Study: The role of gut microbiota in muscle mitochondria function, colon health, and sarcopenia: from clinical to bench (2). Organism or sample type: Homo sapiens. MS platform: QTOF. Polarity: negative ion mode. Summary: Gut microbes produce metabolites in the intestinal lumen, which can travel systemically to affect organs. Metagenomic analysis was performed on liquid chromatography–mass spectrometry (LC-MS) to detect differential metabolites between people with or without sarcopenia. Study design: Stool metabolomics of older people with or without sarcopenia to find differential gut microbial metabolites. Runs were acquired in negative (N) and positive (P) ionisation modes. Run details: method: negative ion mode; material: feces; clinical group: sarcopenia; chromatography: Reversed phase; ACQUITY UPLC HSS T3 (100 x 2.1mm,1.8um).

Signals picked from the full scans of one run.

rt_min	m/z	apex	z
3.89	396.129	9.8e2	-
3.89	333.132	8.8e2	-
3.89	347.113	6.7e2	-
3.89	369.110	3.7e2	-
3.90	388.037	1.3e3	-
3.90	281.139	6.4e2	-
3.90	394.114	6.3e2	-
3.90	397.122	5.6e2	-
3.90	363.108	3.5e2	-
3.90	584.342	7.1e2	-
3.90	581.367	6.5e2	-
3.90	341.066	4.2e2	-
3.91	348.166	1.5e3	1
3.91	557.324	5.3e2	-
3.91	427.069	4.6e2	-
3.91	501.268	2.8e2	-
3.92	287.186	1.1e3	-
3.92	167.035	4.9e2	-
3.92	607.242	3.5e2	-
3.93	393.893	4.0e2	-
3.94	465.150	1.4e3	1
3.94	438.131	8.8e2	1
3.94	250.033	6.4e2	-
3.94	500.123	5.2e2	-
3.94	247.059	4.6e2	-
3.94	603.326	4.3e2	-
3.94	349.941	4.2e2	-
3.94	385.908	4.2e2	-
3.94	245.103	3.8e2	-
3.94	447.139	3.7e2	-
3.95	287.150	1.4e3	-
3.95	455.983	7.7e2	-
3.95	329.891	7.4e2	-
3.95	223.015	5.6e2	-
3.95	285.005	4.0e2	-
3.95	157.087	7.6e2	-
3.95	210.040	5.6e2	-
3.95	187.861	4.2e2	-
3.96	117.020	3.1e2	-
3.97	513.168	1.3e3	1
3.97	642.165	1.3e3	1
3.97	259.119	1.1e3	-
3.97	615.146	1.0e3	1
3.97	371.211	8.9e2	-
3.97	209.082	7.0e2	-
3.97	241.117	6.7e2	-
3.97	677.138	3.7e2	-
3.98	213.113	4.0e2	-
3.98	384.934	3.6e2	-
3.99	600.338	4.1e2	-
3.99	223.841	3.7e2	-
4.00	318.909	9.4e2	-
4.00	261.161	7.8e2	-
4.00	122.894	6.7e2	-
4.00	231.030	6.5e2	-
4.00	222.830	3.7e2	-
4.00	314.060	3.3e2	-
4.00	177.845	2.9e2	-
4.00	143.865	1.5e3	-
4.00	316.913	1.0e3	-
4.00	136.077	9.6e2	-
4.00	359.135	8.2e2	-
4.00	386.156	7.4e2	-
4.00	168.066	6.3e2	-
4.00	259.816	6.1e2	-
4.00	241.049	6.0e2	-
4.00	341.126	5.1e2	-
4.00	201.113	4.8e2	-
4.00	111.075	4.8e2	-
4.00	201.834	4.4e2	-
4.00	361.133	4.4e2	-
4.00	320.906	4.0e2	-
4.00	317.033	2.6e2	-
4.01	155.065	1.2e3	-
4.01	238.074	4.7e2	-
4.01	337.047	4.7e2	-
4.01	323.068	4.5e2	-
4.01	201.802	3.8e2	-
4.01	187.097	3.3e2	-
4.01	271.155	2.8e2	-
4.02	417.201	5.3e2	-
4.02	186.114	5.3e2	-
4.02	343.122	4.8e2	-
4.02	367.077	3.9e2	-
4.02	192.958	2.9e2	-
4.03	553.173	1.2e3	1
4.03	365.079	1.1e3	-
4.03	273.170	7.5e2	-
4.03	444.222	7.1e2	-
4.03	441.248	5.6e2	-
4.03	521.250	4.8e2	-
4.03	489.943	4.3e2	-
4.03	209.949	4.2e2	-
4.03	427.070	3.6e2	-
4.03	549.273	3.2e2	-
4.03	583.242	3.0e2	-
4.03	220.846	2.7e2	-
4.04	387.238	4.6e2	-
4.04	285.136	3.1e2	-
4.05	243.160	1.4e3	-
4.05	255.124	4.0e2	-
4.05	374.087	3.3e2	-
4.05	403.104	3.2e2	-
4.05	955.968	2.9e2	-
4.06	378.155	1.1e3	-
4.06	453.152	1.1e3	1
4.06	286.069	5.4e2	-
4.06	362.055	4.2e2	-
4.06	405.107	3.2e2	-
4.07	407.124	1.3e3	1
4.07	548.270	1.2e3	-
4.07	174.056	1.1e3	-
4.07	289.043	1.1e3	-
4.07	236.056	1.1e3	-
4.07	289.165	8.8e2	-
4.07	349.119	8.4e2	-
4.07	423.119	8.4e2	-
4.07	421.103	7.6e2	-
4.07	132.046	6.7e2	-
4.07	471.161	5.1e2	-
4.07	346.972	5.1e2	-
4.07	265.046	5.0e2	-
4.07	407.179	4.9e2	-
4.07	328.041	2.9e2	-
4.08	142.066	1.6e3	1
4.08	249.051	1.3e3	-
4.08	146.061	9.0e2	-
4.08	431.122	8.9e2	-
4.08	324.015	7.2e2	-
4.08	262.025	6.0e2	-
4.08	190.051	4.9e2	-
4.08	437.097	4.4e2	-
4.08	333.097	4.0e2	-
4.08	378.082	3.7e2	-
4.08	493.241	3.2e2	-
4.08	364.907	2.9e2	-
4.09	395.079	9.0e2	-
4.09	218.045	5.3e2	-
4.09	332.925	4.8e2	-
4.09	366.904	4.5e2	-
4.09	257.138	4.0e2	-
4.09	117.020	3.8e2	-
4.09	551.247	3.6e2	-
4.10	193.050	1.5e3	-
4.10	127.870	1.2e3	-
4.10	331.116	6.8e2	-
4.10	438.103	4.7e2	-
4.10	553.232	4.4e2	-
4.10	97.961	3.4e2	-
4.10	983.989	3.4e2	-
4.10	371.076	3.1e2	-
4.10	287.149	2.7e2	-
4.10	455.166	1.3e3	-
4.10	285.170	5.4e2	-
4.10	327.086	4.4e2	-
4.10	283.097	4.3e2	-
4.10	981.016	3.3e2	-
4.11	398.124	3.8e2	-
4.11	389.123	2.6e2	-
4.12	400.139	1.1e3	-
4.12	259.119	5.3e2	-
4.12	183.064	3.7e2	-
4.12	136.077	3.2e2	-
4.13	546.255	6.0e2	-
4.14	402.155	1.4e3	-
4.14	303.135	1.2e3	-
4.14	371.136	7.0e2	-
4.14	319.128	5.6e2	-
4.14	551.217	5.6e2	-
4.14	438.130	4.1e2	-
4.14	158.847	2.5e2	-
4.15	229.108	1.0e3	-
4.15	209.949	5.0e2	-
4.15	398.156	4.7e2	-
4.15	373.138	3.2e2	-
4.15	707.149	1.6e3	1
4.15	301.071	1.2e3	-
4.15	577.134	4.3e2	-
4.15	313.128	3.8e2	-
4.15	177.845	2.7e2	-
4.16	291.127	1.3e3	-
4.16	465.151	7.2e2	-
4.16	323.076	4.0e2	-
4.17	403.188	1.5e3	1
4.17	528.053	6.6e2	-
4.17	530.049	5.9e2	-
4.17	465.179	5.5e2	-
4.17	403.157	4.6e2	-
4.17	271.155	3.6e2	-
4.18	143.865	1.5e3	-
4.18	403.103	6.7e2	-
4.18	187.861	4.1e2	-
4.18	195.932	2.7e2	-
4.19	447.204	6.6e2	-
4.19	201.834	3.7e2	-
4.19	170.885	2.7e2	-
4.20	168.887	5.4e2	-
4.20	237.092	1.1e3	-
4.20	483.259	9.5e2	-
4.20	223.841	3.7e2	-
